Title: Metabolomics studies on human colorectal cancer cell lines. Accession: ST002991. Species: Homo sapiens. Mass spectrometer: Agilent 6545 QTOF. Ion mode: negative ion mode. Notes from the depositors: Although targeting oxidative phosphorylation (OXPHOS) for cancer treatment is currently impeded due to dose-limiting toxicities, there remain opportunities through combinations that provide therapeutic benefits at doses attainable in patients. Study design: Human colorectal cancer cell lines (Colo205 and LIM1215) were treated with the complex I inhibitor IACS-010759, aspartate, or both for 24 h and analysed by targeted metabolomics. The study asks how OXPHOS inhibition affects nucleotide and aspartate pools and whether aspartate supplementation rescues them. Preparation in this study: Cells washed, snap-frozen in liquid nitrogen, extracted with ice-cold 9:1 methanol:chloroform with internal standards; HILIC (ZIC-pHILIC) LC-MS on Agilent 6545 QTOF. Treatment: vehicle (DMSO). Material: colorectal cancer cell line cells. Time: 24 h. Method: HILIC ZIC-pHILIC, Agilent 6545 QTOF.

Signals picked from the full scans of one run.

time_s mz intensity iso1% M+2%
1726 232.924 1.2e5 - -
1726 518.850 8.5e4 36 26
1726 76.970 6.0e4 - -
1726 232.943 5.8e4 - -
1726 578.817 5.6e4 47 34
1726 258.920 4.8e4 19 13
1726 596.827 4.7e4 42 30
1726 440.872 4.2e4 32 21
1726 500.839 3.8e4 38 24
1726 517.852 3.7e4 - -
1726 76.981 2.8e4 - -
1726 674.804 2.8e4 50 37
1726 700.800 2.8e4 48 38
1726 335.921 2.6e4 - -
1726 577.819 2.5e4 - -
1726 198.954 2.5e4 17 11
1726 430.834 2.5e4 33 33
1726 258.940 2.3e4 - -
1726 595.829 2.3e4 - -
1726 439.873 2.3e4 - -
1726 656.792 2.0e4 59 41
1726 440.894 2.0e4 - -
1726 622.822 1.9e4 43 38
1726 778.776 1.8e4 58 37
1726 294.888 1.8e4 - -
1726 699.802 1.7e4 - -
1726 499.840 1.7e4 - -
1726 638.782 1.4e4 50 44
1726 198.970 1.3e4 - -
1726 673.807 1.3e4 - -
1726 430.857 1.3e4 - -
1726 257.924 1.3e4 - -
1726 666.825 1.2e4 51 46
1726 682.789 1.2e4 58 36
1726 439.897 1.2e4 - -
1726 380.905 1.1e4 26 -
1726 692.816 1.1e4 46 37
1726 777.780 1.1e4 - -
1726 752.784 1.0e4 54 50
1726 318.886 1.0e4 - -
1727 370.868 3.6e4 - -
1727 370.889 2.1e4 24 -
1727 352.879 1.8e4 - -
1727 294.891 1.8e4 - -
1727 621.825 1.2e4 - -
1727 371.866 1.0e4 - -
1727 292.891 1.2e5 - -
1727 292.911 6.2e4 19 -
1727 310.901 5.5e4 21 15
1727 293.890 2.5e4 - -
1727 310.922 2.5e4 21 -
1727 233.924 2.0e4 - -
1728 96.960 2.2e4 - -
1728 115.920 1.4e4 - -
1729 242.960 1.0e4 - -
1729 126.905 5.1e4 - -
1729 126.919 2.6e4 - -
1729 1047.902 1.4e4 22 -
1736 352.098 1.6e5 - -
1736 526.065 2.3e4 - -
1736 352.075 3.0e5 21 -
1736 526.040 4.5e4 29 17
1737 311.167 3.0e4 - -
1737 311.188 1.5e4 20 -
1738 325.183 3.0e4 - -
1738 325.203 1.6e4 - -
1739 353.099 3.2e4 - -
1739 339.199 1.7e4 - -
1739 397.060 1.4e4 - -
1739 137.940 1.1e4 - -
1739 251.030 9.9e3 - -
1740 135.945 3.1e4 - -
1740 135.959 1.5e4 - -
1740 396.886 1.1e4 - -
1761 208.025 1.3e4 - -
1762 164.035 1.9e4 - -
1763 526.064 1.9e4 - -
1764 471.943 9.6e4 - -
1764 498.951 4.1e4 7 -
1765 498.977 1.9e4 - -
1769 248.975 1.3e7 - -
1769 249.975 6.1e5 - -
1769 249.993 2.6e5 - -
1769 1169.973 4.8e4 24 5
1777 544.966 1.4e4 - -
1811 188.035 2.2e4 - -
1811 144.045 2.0e4 12 -
1811 238.979 1.1e4 - -
1811 283.264 1.1e4 28 -
1812 338.973 2.5e4 8 -
1812 288.975 2.4e4 - -
1812 180.989 2.3e4 - -
1812 388.967 2.3e4 - -
1812 488.962 2.1e4 11 -
1812 438.965 1.9e4 11 -
1812 130.992 1.8e4 - -
1812 538.959 1.5e4 - -
1812 244.985 1.4e4 - -
1812 181.006 1.2e4 - -
1812 188.051 1.2e4 - -
